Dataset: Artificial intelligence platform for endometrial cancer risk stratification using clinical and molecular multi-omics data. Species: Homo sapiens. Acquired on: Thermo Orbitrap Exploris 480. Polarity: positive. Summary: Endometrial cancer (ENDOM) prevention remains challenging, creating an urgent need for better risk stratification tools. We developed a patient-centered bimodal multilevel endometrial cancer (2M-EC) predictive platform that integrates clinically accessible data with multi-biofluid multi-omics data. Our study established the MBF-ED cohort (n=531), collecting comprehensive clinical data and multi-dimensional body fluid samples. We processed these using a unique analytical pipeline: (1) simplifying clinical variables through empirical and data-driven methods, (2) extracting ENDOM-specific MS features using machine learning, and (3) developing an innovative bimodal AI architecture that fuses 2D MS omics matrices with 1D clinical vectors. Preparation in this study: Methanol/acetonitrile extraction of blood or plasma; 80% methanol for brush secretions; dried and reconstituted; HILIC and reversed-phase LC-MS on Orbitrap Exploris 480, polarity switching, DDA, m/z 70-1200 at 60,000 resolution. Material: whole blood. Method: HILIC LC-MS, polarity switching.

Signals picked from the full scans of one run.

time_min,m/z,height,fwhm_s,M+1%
2.86,155.154,3.1e6,5,-
2.86,154.061,1.7e6,9,-
2.86,115.050,1.6e6,8,-
2.86,99.055,1.5e6,7,-
2.86,112.051,1.4e6,9,-
2.86,706.538,1.4e6,7,-
2.86,704.522,9.3e5,5,-
2.86,579.497,7.1e5,4,-
2.86,203.082,5.6e5,5,-
2.86,433.367,5.4e5,5,-
2.86,910.740,4.9e5,3,-
2.86,91.054,4.9e5,3,-
2.87,798.567,1.2e6,6,-
2.87,822.563,1.2e6,7,52
2.87,237.149,8.1e5,8,-
2.87,279.094,5.5e5,3,-
2.87,195.123,4.5e5,5,-
2.88,703.573,2.1e6,11,42
2.88,119.035,1.5e6,7,-
2.88,821.735,8.9e5,13,-
2.88,716.063,7.3e5,10,-
2.88,94.040,6.9e5,8,-
2.88,555.056,6.9e5,12,-
2.88,979.414,5.7e5,5,-
2.88,122.071,5.1e5,5,-
2.89,159.028,5.3e6,8,-
2.89,701.559,5.1e6,13,45
2.89,331.205,2.7e6,7,19
2.89,110.035,2.2e6,7,-
2.89,394.295,1.1e6,9,-
2.89,273.085,9.3e5,6,-
2.89,772.547,9.0e5,5,56
2.89,800.578,8.8e5,11,-
2.89,617.475,8.6e5,8,-
2.89,437.149,8.5e5,15,-
2.89,615.459,6.9e5,11,-
2.89,790.561,6.3e5,7,-
2.89,145.076,6.2e5,5,-
2.89,561.487,5.8e5,7,-
2.89,523.435,5.1e5,7,-
